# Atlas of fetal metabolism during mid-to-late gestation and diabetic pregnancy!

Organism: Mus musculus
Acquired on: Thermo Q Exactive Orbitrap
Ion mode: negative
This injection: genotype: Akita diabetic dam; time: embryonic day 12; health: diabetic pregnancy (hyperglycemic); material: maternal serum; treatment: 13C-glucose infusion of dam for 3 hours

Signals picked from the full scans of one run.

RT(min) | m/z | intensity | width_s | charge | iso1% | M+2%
10.80 | 84.0201 | 3.3e4 | 20 | - | - | -
10.80 | 154.9969 | 3.2e4 | 20 | - | - | -
10.80 | 128.0099 | 2.9e4 | 20 | - | - | -
10.80 | 89.0138 | 2.9e4 | 23 | - | - | -
10.80 | 288.9949 | 2.8e4 | 16 | - | - | -
10.80 | 717.0112 | 2.8e4 | 16 | - | - | -
10.80 | 381.2013 | 2.7e4 | 159 | - | - | -
10.80 | 426.0039 | 2.5e4 | 13 | - | - | -
10.80 | 205.1584 | 2.5e4 | 264 | - | - | -
10.80 | 338.9868 | 2.3e4 | 23 | - | - | -
10.80 | 230.9623 | 1.8e4 | 33 | - | - | -
10.80 | 183.1011 | 1.7e4 | 56 | - | - | -
10.80 | 383.0447 | 1.5e4 | 13 | - | - | -
10.80 | 113.0592 | 1.4e4 | 355 | - | - | -
10.85 | 191.0854 | 2.8e5 | 20 | - | - | -
10.85 | 191.9909 | 1.5e5 | 20 | - | - | -
10.85 | 190.9801 | 1.2e5 | 20 | 1 | 21 | -
10.85 | 138.0180 | 6.5e4 | 405 | - | - | -
10.85 | 112.9593 | 5.2e4 | 398 | - | - | -
10.85 | 94.9913 | 4.9e4 | 13 | - | - | -
10.85 | 175.0234 | 4.5e4 | 20 | - | - | -
10.85 | 526.9481 | 4.5e4 | 16 | - | - | -
10.85 | 442.9824 | 3.9e4 | 20 | - | - | -
10.85 | 483.1076 | 3.3e4 | 20 | - | - | -
10.85 | 232.9867 | 3.1e4 | 26 | - | - | -
10.85 | 617.1169 | 3.1e4 | 16 | - | - | -
10.85 | 154.0856 | 3.0e4 | 378 | - | - | -
10.85 | 500.0818 | 2.6e4 | 20 | - | - | -
10.85 | 622.9580 | 2.5e4 | 20 | - | - | -
10.85 | 408.0066 | 2.4e4 | 16 | - | - | -
10.85 | 220.1457 | 2.2e4 | 176 | - | - | -
10.85 | 298.0017 | 2.2e4 | 20 | - | - | -
10.85 | 641.0168 | 2.2e4 | 13 | - | - | -
10.85 | 540.9587 | 2.2e4 | 13 | - | - | -
10.85 | 478.9589 | 2.0e4 | 13 | - | - | -
10.85 | 424.0110 | 1.7e4 | 13 | - | - | -
10.85 | 430.0179 | 1.7e4 | 16 | - | - | -
10.85 | 180.0652 | 1.7e4 | 243 | - | - | -
10.91 | 189.1234 | 1.2e5 | 20 | - | - | -
10.91 | 228.9740 | 9.2e4 | 33 | 1 | 20 | -
10.91 | 408.9542 | 5.3e4 | 27 | - | - | -
10.91 | 169.0105 | 5.2e4 | 30 | - | - | -
10.91 | 448.9903 | 4.1e4 | 20 | 1 | 33 | -
10.91 | 216.0103 | 3.4e4 | 30 | - | - | -
10.91 | 184.9512 | 3.2e4 | 109 | - | - | -
10.91 | 104.0418 | 1.9e4 | 139 | - | - | -
10.91 | 186.1131 | 1.6e4 | 23 | - | - | -
10.97 | 310.9772 | 2.3e5 | 37 | 1 | 20 | 10
10.97 | 234.9823 | 2.1e5 | 30 | 1 | 20 | 7
10.97 | 182.9540 | 9.0e4 | 56 | - | - | -
10.97 | 424.0878 | 4.3e4 | 27 | 1 | 31 | -
10.97 | 370.9435 | 2.2e4 | 37 | - | - | -
10.97 | 211.1050 | 1.9e4 | 13 | - | - | -
10.97 | 326.9511 | 1.7e4 | 17 | - | - | -
10.97 | 527.0716 | 1.4e4 | 34 | - | - | -
10.97 | 312.9540 | 1.4e4 | 24 | - | - | -
11.02 | 332.9589 | 1.1e5 | 27 | 1 | 21 | 10
11.02 | 274.9751 | 4.8e4 | 48 | 1 | 20 | -
11.02 | 250.9562 | 3.6e4 | 40 | - | - | -
11.02 | 367.0717 | 3.2e4 | 13 | - | - | -
11.02 | 430.9360 | 2.2e4 | 27 | - | - | -
11.02 | 348.9327 | 1.9e4 | 20 | - | - | -
11.02 | 286.9327 | 1.8e4 | 69 | - | - | -
11.02 | 347.0663 | 1.5e4 | 13 | - | - | -
11.02 | 446.0692 | 1.4e4 | 27 | - | - | -
11.08 | 131.0809 | 3.3e5 | 24 | 1 | 7 | -
11.08 | 251.0402 | 1.1e5 | 20 | - | - | -
11.08 | 182.9382 | 8.4e4 | 30 | - | - | -
11.08 | 194.9448 | 6.6e4 | 83 | - | - | -
11.08 | 171.0733 | 5.9e4 | 20 | - | - | -
11.08 | 273.0222 | 3.4e4 | 21 | - | - | -
11.08 | 411.0407 | 2.9e4 | 44 | - | - | -
11.08 | 354.9409 | 2.0e4 | 38 | - | - | -
11.08 | 313.0146 | 1.9e4 | 17 | - | - | -
11.08 | 277.0380 | 1.8e4 | 14 | - | - | -
11.08 | 237.0457 | 1.8e4 | 14 | - | - | -
11.08 | 255.0561 | 1.6e4 | 17 | - | - | -
11.14 | 182.9545 | 9.1e4 | 56 | - | - | -
11.14 | 313.0640 | 8.7e4 | 56 | 1 | 14 | -
11.14 | 89.0412 | 2.3e4 | 372 | - | - | -
11.14 | 198.9161 | 1.9e4 | 79 | - | - | -
11.14 | 200.0018 | 1.6e4 | 316 | - | - | -
11.14 | 96.9784 | 1.4e4 | 156 | - | - | -
11.14 | 290.9489 | 1.4e4 | 37 | - | - | -
11.19 | 335.0457 | 3.5e4 | 80 | - | - | -
11.19 | 433.0225 | 1.7e4 | 38 | - | - | -
11.19 | 129.9987 | 1.7e4 | 369 | - | - | -
11.25 | 187.1189 | 2.8e4 | 24 | - | - | -
11.25 | 184.9681 | 1.9e4 | 18 | - | - | -
11.31 | 521.9806 | 1.7e4 | 21 | - | - | -
11.37 | 386.0322 | 2.7e4 | 25 | - | - | -
11.37 | 161.8924 | 1.5e4 | 32 | - | - | -
11.43 | 101.0592 | 3.8e5 | 537 | - | - | -
11.43 | 159.1123 | 1.0e5 | 21 | - | - | -
11.43 | 279.0715 | 6.3e4 | 21 | - | - | -
11.43 | 199.1048 | 4.2e4 | 25 | - | - | -
11.43 | 180.9507 | 2.8e4 | 63 | - | - | -
11.43 | 301.0534 | 2.7e4 | 21 | - | - | -
11.43 | 243.0950 | 2.6e4 | 21 | - | - | -
11.43 | 156.8934 | 2.1e4 | 28 | - | - | -
